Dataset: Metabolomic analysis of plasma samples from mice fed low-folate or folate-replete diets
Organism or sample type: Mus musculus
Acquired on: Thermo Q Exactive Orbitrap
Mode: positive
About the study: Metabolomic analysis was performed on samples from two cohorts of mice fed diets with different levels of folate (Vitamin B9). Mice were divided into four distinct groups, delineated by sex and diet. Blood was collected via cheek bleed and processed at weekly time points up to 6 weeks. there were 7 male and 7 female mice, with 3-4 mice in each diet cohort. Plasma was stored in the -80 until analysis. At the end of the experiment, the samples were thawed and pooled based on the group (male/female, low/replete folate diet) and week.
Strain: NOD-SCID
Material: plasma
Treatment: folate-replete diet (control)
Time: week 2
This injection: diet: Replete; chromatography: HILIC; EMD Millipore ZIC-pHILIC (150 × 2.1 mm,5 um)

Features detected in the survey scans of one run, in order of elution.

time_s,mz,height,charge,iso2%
308,933.959,1.4e5,-,-
308,394.189,1.3e5,-,-
308,896.769,1.2e5,-,-
308,331.002,8.5e4,-,-
309,886.785,7.6e5,-,-
309,92.083,3.5e5,-,-
309,621.814,3.3e5,-,-
309,140.082,2.6e5,-,-
309,800.614,2.3e5,-,-
309,92.676,2.3e5,-,-
309,87.175,2.0e5,-,-
309,89.618,1.6e5,-,-
309,84.056,1.2e5,-,-
309,90.177,1.1e5,-,-
309,794.603,1.0e5,-,-
309,226.107,9.9e4,-,-
309,422.184,9.7e4,-,-
309,172.072,8.7e4,-,-
309,138.055,7.8e4,-,-
310,112.050,8.4e5,-,-
310,91.971,6.7e5,-,-
310,804.403,2.4e5,3,-
310,91.970,2.3e5,-,-
310,215.103,1.2e5,-,-
310,123.092,1.1e5,-,-
310,206.140,8.9e4,-,-
311,822.738,2.2e5,1,-
312,212.085,4.6e5,-,-
312,92.602,2.3e5,-,-
312,152.082,1.4e5,-,-
312,302.171,1.2e5,-,-
312,420.331,9.4e4,-,-
312,421.200,8.0e4,-,-
312,731.605,7.8e4,-,-
314,141.066,5.6e5,-,-
314,212.106,4.0e5,-,-
314,193.134,3.0e5,-,-
314,156.077,1.8e5,-,-
314,804.069,1.8e5,-,-
314,148.087,1.2e5,-,-
314,175.098,1.0e5,-,-
314,137.096,1.0e5,-,-
314,366.210,1.0e5,-,-
314,119.073,8.5e4,-,-
315,189.073,2.6e5,-,-
315,830.085,2.5e5,-,-
315,862.095,2.1e5,-,-
315,823.410,1.1e5,-,-
315,92.785,1.0e5,-,-
315,168.066,9.0e4,-,-
316,214.099,4.8e5,-,-
316,621.062,4.6e5,-,-
316,840.398,2.8e5,-,-
316,328.139,2.5e5,-,-
316,902.813,1.3e5,-,-
316,212.113,1.0e5,-,-
316,836.544,9.6e4,-,-
316,746.603,7.8e4,-,-
317,193.088,4.6e5,-,-
317,210.114,4.0e5,-,-
317,121.966,2.7e5,-,-
317,866.768,2.2e5,-,-
317,286.139,2.0e5,-,-
317,105.954,1.9e5,-,-
317,212.012,1.8e5,-,-
317,574.317,1.0e5,-,-
317,160.097,9.3e4,-,-
317,228.123,8.2e4,-,-
317,126.055,8.1e4,-,-
318,215.070,1.2e5,-,-
318,887.562,1.1e5,1,-
318,746.568,1.1e5,-,-
318,127.056,8.9e4,-,-
320,103.955,3.2e5,-,-
320,861.761,2.2e5,-,-
320,139.098,2.0e5,-,-
320,217.107,1.3e5,-,-
320,258.145,1.3e5,-,-
320,830.414,1.2e5,-,-
320,847.724,1.2e5,-,-
320,209.118,1.0e5,-,-
320,92.859,1.0e5,-,-
320,212.165,8.2e4,-,-
321,228.098,5.6e5,1,-
321,836.410,5.2e5,-,-
321,212.087,4.5e5,-,-
321,842.401,4.1e5,3,-
321,314.088,4.1e5,-,-
321,861.092,3.1e5,3,-
321,312.128,2.9e5,-,-
321,132.066,2.2e5,-,-
321,313.091,2.2e5,-,-
321,86.951,2.1e5,-,-
321,867.101,2.1e5,3,-
321,123.964,1.8e5,-,-
321,423.183,1.7e5,-,-
321,310.147,1.5e5,-,-
321,92.713,1.3e5,-,-
321,255.134,1.1e5,-,-
321,192.092,1.1e5,-,-
